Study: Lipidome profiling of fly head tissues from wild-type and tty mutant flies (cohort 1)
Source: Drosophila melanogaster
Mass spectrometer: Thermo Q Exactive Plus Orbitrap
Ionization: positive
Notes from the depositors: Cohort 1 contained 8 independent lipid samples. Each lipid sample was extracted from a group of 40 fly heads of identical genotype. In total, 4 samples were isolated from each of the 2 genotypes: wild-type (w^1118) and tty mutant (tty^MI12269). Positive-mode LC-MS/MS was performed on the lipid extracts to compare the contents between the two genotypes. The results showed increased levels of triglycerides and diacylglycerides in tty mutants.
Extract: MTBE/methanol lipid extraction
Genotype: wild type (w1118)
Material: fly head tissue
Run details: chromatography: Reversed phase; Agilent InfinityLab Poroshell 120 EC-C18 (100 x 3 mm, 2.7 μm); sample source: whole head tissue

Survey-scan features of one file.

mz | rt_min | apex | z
375.157 | 11.42 | 1.0e5 | -
383.331 | 11.42 | 7.7e4 | -
480.175 | 11.42 | 6.9e4 | -
702.515 | 11.42 | 6.6e4 | -
330.300 | 11.42 | 5.5e4 | -
718.502 | 11.42 | 4.9e4 | -
452.322 | 11.43 | 2.1e5 | 1
580.397 | 11.43 | 8.0e4 | 1
434.327 | 11.43 | 5.4e4 | -
430.370 | 11.44 | 5.1e4 | -
402.339 | 11.46 | 4.4e5 | 1
412.329 | 11.46 | 3.2e5 | 1
401.342 | 11.46 | 1.4e5 | -
450.279 | 11.46 | 1.0e5 | -
488.446 | 11.46 | 9.6e4 | -
554.405 | 11.46 | 8.3e4 | -
415.273 | 11.46 | 6.6e4 | -
367.336 | 11.46 | 6.3e4 | -
772.513 | 11.46 | 5.4e4 | -
545.504 | 11.46 | 2.8e5 | 1
479.177 | 11.46 | 9.3e4 | -
404.373 | 11.46 | 9.2e4 | -
429.336 | 11.47 | 3.8e5 | 1
437.287 | 11.47 | 2.7e5 | 1
413.341 | 11.47 | 1.4e5 | -
475.398 | 11.47 | 6.5e4 | -
433.253 | 11.47 | 5.2e4 | -
339.326 | 11.48 | 1.0e5 | -
425.305 | 11.48 | 8.6e4 | 1
311.306 | 11.49 | 2.0e5 | 1
460.363 | 11.49 | 1.8e5 | 1
502.410 | 11.50 | 7.7e4 | 1
788.553 | 11.50 | 5.6e4 | -
474.394 | 11.51 | 2.0e5 | -
355.284 | 11.51 | 9.0e4 | -
365.314 | 11.51 | 6.6e4 | -
443.316 | 11.51 | 5.4e4 | -
396.334 | 11.53 | 5.4e5 | -
337.105 | 11.53 | 2.0e5 | -
392.373 | 11.53 | 1.0e5 | -
672.505 | 11.53 | 1.0e5 | -
397.271 | 11.53 | 6.3e4 | -
369.242 | 11.53 | 8.9e4 | 1
738.507 | 11.55 | 7.8e4 | -
313.180 | 11.56 | 1.1e5 | 1
899.466 | 11.56 | 1.0e5 | 1
397.337 | 11.56 | 8.5e4 | -
545.457 | 11.56 | 8.4e4 | -
327.174 | 11.56 | 7.3e4 | -
538.145 | 11.56 | 6.9e4 | -
827.469 | 11.56 | 6.6e4 | -
855.502 | 11.57 | 3.3e5 | 1
327.227 | 11.57 | 2.7e5 | 1
822.513 | 11.57 | 1.4e5 | 1
877.484 | 11.58 | 4.5e5 | 1
924.545 | 11.58 | 8.1e4 | -
466.535 | 11.58 | 6.1e4 | -
443.352 | 11.59 | 9.7e4 | 1
554.342 | 11.59 | 5.8e4 | 1
649.463 | 11.59 | 7.4e4 | -
351.287 | 11.61 | 3.8e5 | 1
595.472 | 11.63 | 4.1e5 | -
315.229 | 11.63 | 3.4e5 | 1
648.460 | 11.63 | 2.2e5 | -
608.429 | 11.63 | 1.1e5 | 1
588.447 | 11.63 | 1.1e5 | -
354.345 | 11.63 | 1.0e5 | -
511.455 | 11.63 | 7.6e4 | -
790.559 | 11.63 | 7.4e4 | -
331.321 | 11.63 | 6.8e4 | -
810.476 | 11.63 | 5.3e4 | -
329.305 | 11.63 | 5.1e4 | -
805.471 | 11.64 | 6.5e4 | -
400.321 | 11.64 | 6.2e4 | -
358.308 | 11.65 | 3.2e5 | -
561.536 | 11.65 | 9.8e4 | -
353.341 | 11.66 | 4.1e5 | -
730.465 | 11.66 | 1.9e5 | -
342.337 | 11.66 | 1.0e5 | -
518.358 | 11.66 | 5.5e4 | -
386.363 | 11.66 | 5.2e4 | -
497.379 | 11.66 | 1.7e5 | -
453.373 | 11.66 | 1.4e5 | -
357.300 | 11.66 | 1.3e5 | -
471.383 | 11.66 | 7.8e4 | 1
752.448 | 11.66 | 5.5e4 | -
799.516 | 11.67 | 1.3e5 | -
824.445 | 11.68 | 5.3e5 | 1
311.179 | 11.68 | 3.4e5 | 1
596.476 | 11.68 | 1.8e5 | 1
319.299 | 11.68 | 1.7e5 | 1
567.380 | 11.68 | 1.2e5 | 1
328.206 | 11.68 | 9.2e4 | -
824.947 | 11.68 | 7.1e4 | -
367.368 | 11.68 | 5.3e4 | -
496.376 | 11.69 | 5.2e5 | -
545.398 | 11.69 | 3.4e5 | 1
381.384 | 11.69 | 2.4e5 | 1
510.452 | 11.69 | 2.4e5 | -
818.438 | 11.69 | 2.0e5 | -
607.552 | 11.69 | 7.3e4 | 1
398.399 | 11.69 | 6.0e4 | -
351.326 | 11.70 | 1.5e5 | 1
854.487 | 11.70 | 1.3e5 | -
415.335 | 11.70 | 8.2e4 | -
440.446 | 11.70 | 6.6e4 | -
414.430 | 11.71 | 2.0e5 | -
372.257 | 11.71 | 2.0e5 | -
832.499 | 11.71 | 1.6e5 | 1
454.376 | 11.71 | 5.4e4 | -
337.346 | 11.72 | 8.2e4 | -
849.532 | 11.72 | 4.2e5 | 1
853.484 | 11.72 | 2.8e5 | -
819.441 | 11.72 | 9.4e4 | -
621.460 | 11.72 | 8.3e4 | 1
875.465 | 11.72 | 5.1e4 | -
453.334 | 11.72 | 5.0e4 | -
464.373 | 11.73 | 4.9e5 | 1
571.472 | 11.73 | 3.7e5 | 1
831.502 | 11.73 | 3.3e5 | -
810.549 | 11.73 | 2.5e5 | 1
798.512 | 11.73 | 2.5e5 | -
422.326 | 11.73 | 1.8e5 | -
354.337 | 11.73 | 1.6e5 | -
448.378 | 11.73 | 9.5e4 | -
731.469 | 11.73 | 6.8e4 | -
604.453 | 11.73 | 6.7e4 | -
363.302 | 11.73 | 5.5e4 | -
966.982 | 11.73 | 5.5e4 | -
846.427 | 11.73 | 5.1e4 | 1
418.353 | 11.74 | 1.5e5 | -
400.378 | 11.74 | 6.9e4 | -
450.407 | 11.74 | 5.3e4 | -
559.520 | 11.75 | 4.1e5 | 1
469.444 | 11.75 | 3.6e5 | 1
606.413 | 11.75 | 7.3e4 | -
832.531 | 11.75 | 6.5e4 | 1
384.319 | 11.75 | 5.0e4 | -
440.410 | 11.75 | 5.0e4 | -
415.434 | 11.76 | 7.1e4 | -
423.308 | 11.76 | 6.9e4 | -
706.465 | 11.77 | 1.5e5 | -
779.467 | 11.77 | 1.2e5 | -
800.444 | 11.77 | 5.0e4 | -
383.315 | 11.78 | 1.9e5 | -
603.450 | 11.78 | 1.4e5 | -
355.357 | 11.78 | 5.6e4 | -
562.539 | 11.78 | 5.0e4 | -
521.457 | 11.78 | 3.5e5 | 1
480.396 | 11.78 | 1.8e5 | -
429.240 | 11.78 | 1.2e5 | -
394.294 | 11.78 | 5.2e4 | -
324.326 | 11.79 | 1.3e5 | 1
390.349 | 11.79 | 9.4e4 | -
474.443 | 11.79 | 7.9e4 | -
748.512 | 11.79 | 6.6e4 | -
307.299 | 11.79 | 5.2e4 | -
559.472 | 11.79 | 5.0e4 | -
750.563 | 11.80 | 1.3e5 | 1
851.465 | 11.81 | 1.0e5 | 1
783.924 | 11.81 | 8.7e4 | 2
707.469 | 11.81 | 8.0e4 | -
444.405 | 11.82 | 4.3e5 | -
778.463 | 11.82 | 2.7e5 | -
402.358 | 11.82 | 2.7e5 | -
809.508 | 11.82 | 1.5e5 | -
783.574 | 11.82 | 1.0e5 | 1
763.606 | 11.82 | 7.6e4 | 1
360.347 | 11.82 | 7.5e4 | -
449.337 | 11.82 | 5.0e4 | -
365.303 | 11.83 | 5.3e5 | 1
710.497 | 11.83 | 1.9e5 | 1
760.512 | 11.83 | 1.6e5 | -
430.389 | 11.83 | 1.5e5 | -
431.237 | 11.83 | 1.4e5 | -
327.317 | 11.83 | 1.1e5 | -
704.531 | 11.83 | 9.5e4 | 1
715.452 | 11.83 | 5.8e4 | 1
765.468 | 11.83 | 5.6e4 | -
837.531 | 11.83 | 5.4e4 | -
381.277 | 11.83 | 5.3e4 | -
384.347 | 11.83 | 5.1e4 | -
681.427 | 11.83 | 4.9e4 | -
374.363 | 11.85 | 1.0e5 | -
403.361 | 11.85 | 9.2e4 | -
465.243 | 11.85 | 9.0e4 | -
379.336 | 11.85 | 8.2e4 | -
832.504 | 11.85 | 6.2e4 | -
784.476 | 11.85 | 5.2e4 | -
830.487 | 11.85 | 3.0e5 | -
419.237 | 11.85 | 1.4e5 | -
445.408 | 11.85 | 1.1e5 | -
788.507 | 11.85 | 9.5e4 | -
343.321 | 11.85 | 9.1e4 | -
927.563 | 11.85 | 7.2e4 | -
447.232 | 11.85 | 6.9e4 | -
827.538 | 11.85 | 6.0e4 | -
473.439 | 11.86 | 4.8e5 | -
901.481 | 11.86 | 2.4e5 | 1
409.271 | 11.86 | 1.2e5 | -
460.427 | 11.86 | 1.2e5 | -
432.240 | 11.86 | 6.5e4 | -
547.520 | 11.87 | 3.8e5 | 1
877.553 | 11.87 | 3.3e5 | 1
397.346 | 11.87 | 1.7e5 | 1
896.477 | 11.87 | 1.1e5 | 1
900.543 | 11.87 | 7.6e4 | -
845.457 | 11.87 | 6.5e4 | -
902.575 | 11.88 | 1.0e5 | -
761.516 | 11.89 | 8.1e4 | -
682.486 | 11.89 | 5.3e4 | -
674.475 | 11.90 | 2.8e5 | 1
895.473 | 11.90 | 1.9e5 | -
744.481 | 11.90 | 8.1e4 | 1
661.508 | 11.90 | 7.9e4 | -
839.526 | 11.90 | 6.7e4 | -
888.559 | 11.90 | 5.8e4 | -
898.544 | 11.90 | 5.5e4 | 1
366.345 | 11.90 | 5.4e4 | -
903.579 | 11.91 | 6.5e4 | -
813.531 | 11.91 | 5.8e4 | -
535.472 | 11.91 | 1.1e5 | -
837.495 | 11.91 | 6.9e4 | -
601.306 | 11.91 | 6.0e4 | -
642.494 | 11.91 | 5.3e4 | -
327.289 | 11.92 | 2.3e5 | 1
359.294 | 11.92 | 1.8e5 | 1
549.479 | 11.92 | 1.6e5 | -
498.452 | 11.92 | 1.1e5 | -
926.560 | 11.92 | 1.0e5 | -
740.522 | 11.92 | 9.4e4 | -
860.504 | 11.92 | 8.5e4 | -
816.575 | 11.92 | 6.0e4 | 1
730.547 | 11.93 | 4.6e5 | 1
826.461 | 11.93 | 1.9e5 | -
375.304 | 11.93 | 1.6e5 | -
714.506 | 11.93 | 1.2e5 | 1
369.373 | 11.93 | 9.6e4 | -
752.528 | 11.93 | 8.6e4 | -
800.580 | 11.93 | 8.3e4 | -
344.316 | 11.93 | 7.9e4 | -
702.515 | 11.93 | 5.5e4 | -
789.510 | 11.93 | 5.1e4 | -
489.338 | 11.93 | 5.1e4 | -
660.504 | 11.94 | 1.7e5 | -
772.549 | 11.94 | 1.1e5 | -
812.527 | 11.94 | 1.1e5 | -
730.502 | 11.94 | 1.0e5 | -
802.522 | 11.94 | 9.5e4 | -
394.318 | 11.94 | 8.8e4 | -
812.491 | 11.94 | 7.7e4 | 1
682.384 | 11.94 | 5.8e4 | 2
384.326 | 11.94 | 5.2e4 | -
610.444 | 11.95 | 1.7e5 | -
588.447 | 11.95 | 1.4e5 | -
838.523 | 11.95 | 1.3e5 | -
495.441 | 11.95 | 7.9e4 | -
717.534 | 11.95 | 7.5e4 | -
754.501 | 11.95 | 6.3e4 | -
437.435 | 11.95 | 5.1e4 | -
734.487 | 11.96 | 9.1e4 | -
878.537 | 11.96 | 9.0e4 | -
435.315 | 11.96 | 8.1e4 | -
754.463 | 11.96 | 7.9e4 | -
454.462 | 11.96 | 7.3e4 | -
554.442 | 11.96 | 7.2e4 | -
774.528 | 11.96 | 7.2e4 | -
795.501 | 11.96 | 5.9e4 | -
672.458 | 11.96 | 5.1e4 | -
760.549 | 11.96 | 5.0e4 | -
719.486 | 11.97 | 2.3e5 | 1
365.341 | 11.97 | 1.6e5 | -
836.491 | 11.97 | 1.5e5 | -
376.308 | 11.97 | 5.9e4 | -
854.539 | 11.97 | 5.9e4 | -
384.295 | 11.97 | 5.7e4 | -
343.263 | 11.97 | 5.2e4 | -
741.467 | 11.98 | 2.3e5 | 1
752.507 | 11.98 | 1.4e5 | 1
827.464 | 11.98 | 1.1e5 | -
374.326 | 11.98 | 8.7e4 | -
598.470 | 11.98 | 7.0e4 | -
611.448 | 11.98 | 6.7e4 | -
607.472 | 11.98 | 5.5e4 | -
722.419 | 11.98 | 5.3e4 | -
589.450 | 11.98 | 5.3e4 | 2
803.937 | 11.98 | 5.1e4 | -
467.446 | 11.98 | 5.0e4 | -
803.526 | 11.98 | 5.0e4 | -
474.379 | 11.98 | 5.0e4 | -
820.453 | 11.98 | 2.2e5 | 1
716.531 | 11.98 | 1.3e5 | -
791.482 | 11.98 | 1.2e5 | -
769.501 | 11.98 | 8.0e4 | -
869.601 | 11.98 | 6.3e4 | -
328.321 | 11.98 | 5.9e4 | -
458.384 | 11.98 | 5.4e4 | -
433.335 | 11.98 | 5.2e4 | -
733.484 | 11.99 | 3.2e5 | -
652.482 | 11.99 | 2.1e5 | -
356.352 | 11.99 | 7.3e4 | -
764.543 | 11.99 | 7.2e4 | 1
786.527 | 12.00 | 4.9e5 | -
358.310 | 12.00 | 3.3e5 | -
614.462 | 12.00 | 1.0e5 | -
426.345 | 12.00 | 9.4e4 | -
327.326 | 12.00 | 8.4e4 | -
473.318 | 12.00 | 5.8e4 | -
391.397 | 12.00 | 5.7e4 | -
327.078 | 12.00 | 5.1e4 | -
373.273 | 12.01 | 1.3e5 | -
568.421 | 12.01 | 8.0e4 | -
454.425 | 12.01 | 7.9e4 | -
446.384 | 12.01 | 6.2e4 | -
741.526 | 12.01 | 5.5e4 | -
792.486 | 12.01 | 5.0e4 | -
700.491 | 12.02 | 2.3e5 | 1
554.193 | 12.02 | 9.6e4 | -
883.617 | 12.02 | 8.0e4 | -
425.341 | 12.03 | 2.3e5 | -
787.531 | 12.03 | 2.3e5 | 1
390.394 | 12.03 | 2.2e5 | -
798.564 | 12.03 | 1.0e5 | -
388.359 | 12.03 | 9.5e4 | -
721.486 | 12.03 | 6.8e4 | -
383.292 | 12.03 | 5.9e4 | -
585.488 | 12.03 | 5.7e4 | -
376.378 | 12.04 | 8.0e4 | -
566.913 | 12.04 | 5.1e4 | -
371.371 | 12.04 | 5.0e4 | -
411.383 | 12.04 | 2.3e5 | -
402.227 | 12.04 | 5.7e4 | -
535.300 | 12.04 | 5.3e4 | -
351.151 | 12.04 | 5.2e4 | -
405.300 | 12.05 | 3.9e5 | -
880.553 | 12.05 | 1.2e5 | -
450.333 | 12.05 | 7.1e4 | -
731.505 | 12.05 | 4.9e4 | -
647.491 | 12.06 | 1.0e5 | -
720.490 | 12.06 | 6.0e4 | -
395.388 | 12.06 | 5.5e4 | -
552.197 | 12.07 | 3.5e5 | 1
770.496 | 12.07 | 1.4e5 | -
702.506 | 12.07 | 9.2e4 | -
370.368 | 12.08 | 1.6e5 | -
800.528 | 12.08 | 1.2e5 | -
332.228 | 12.08 | 9.8e4 | -
871.473 | 12.08 | 9.6e4 | 1
836.505 | 12.08 | 9.3e4 | -
374.399 | 12.08 | 8.8e4 | -
756.562 | 12.08 | 6.4e4 | -
664.518 | 12.09 | 1.6e5 | -
386.272 | 12.09 | 1.5e5 | -
567.535 | 12.09 | 9.3e4 | -
877.481 | 12.09 | 8.5e4 | 1
767.483 | 12.10 | 2.9e5 | 1
561.488 | 12.10 | 2.4e5 | -
682.670 | 12.10 | 1.2e5 | -
644.510 | 12.10 | 1.2e5 | -
406.303 | 12.10 | 1.1e5 | -
636.459 | 12.10 | 8.8e4 | 1
365.320 | 12.10 | 7.0e4 | -
428.373 | 12.10 | 7.0e4 | -
843.499 | 12.10 | 6.1e4 | 1
724.512 | 12.10 | 5.8e4 | -
761.543 | 12.10 | 5.6e4 | -
799.567 | 12.10 | 5.1e4 | -
814.523 | 12.10 | 2.7e5 | 1
650.005 | 12.10 | 8.0e4 | -
597.463 | 12.10 | 6.9e4 | -
416.410 | 12.10 | 5.7e4 | -
354.285 | 12.10 | 5.1e4 | -
437.446 | 12.11 | 8.6e4 | -
828.538 | 12.12 | 2.1e5 | -
573.535 | 12.12 | 2.0e5 | 1
839.547 | 12.12 | 1.8e5 | -
566.912 | 12.12 | 6.3e4 | -
425.446 | 12.13 | 5.2e5 | 1
371.352 | 12.13 | 3.2e5 | 1
411.431 | 12.13 | 2.5e5 | 1
402.394 | 12.13 | 2.2e5 | 1
821.517 | 12.13 | 1.5e5 | 1
612.163 | 12.13 | 1.3e5 | 1
446.250 | 12.13 | 8.4e4 | -
322.186 | 12.13 | 8.1e4 | -
771.500 | 12.13 | 7.6e4 | -
326.253 | 12.13 | 6.4e4 | -
388.378 | 12.14 | 3.9e5 | 1
317.245 | 12.14 | 3.8e5 | 1
370.387 | 12.14 | 2.6e5 | -
704.653 | 12.14 | 9.6e4 | -
439.462 | 12.14 | 8.2e4 | -
576.497 | 12.14 | 7.6e4 | -
746.533 | 12.14 | 7.5e4 | 1
400.254 | 12.14 | 7.3e4 | -
610.404 | 12.14 | 7.2e4 | -
838.543 | 12.15 | 3.4e5 | -
779.526 | 12.15 | 3.2e5 | 1
397.415 | 12.15 | 2.8e5 | -
523.472 | 12.15 | 2.8e5 | -
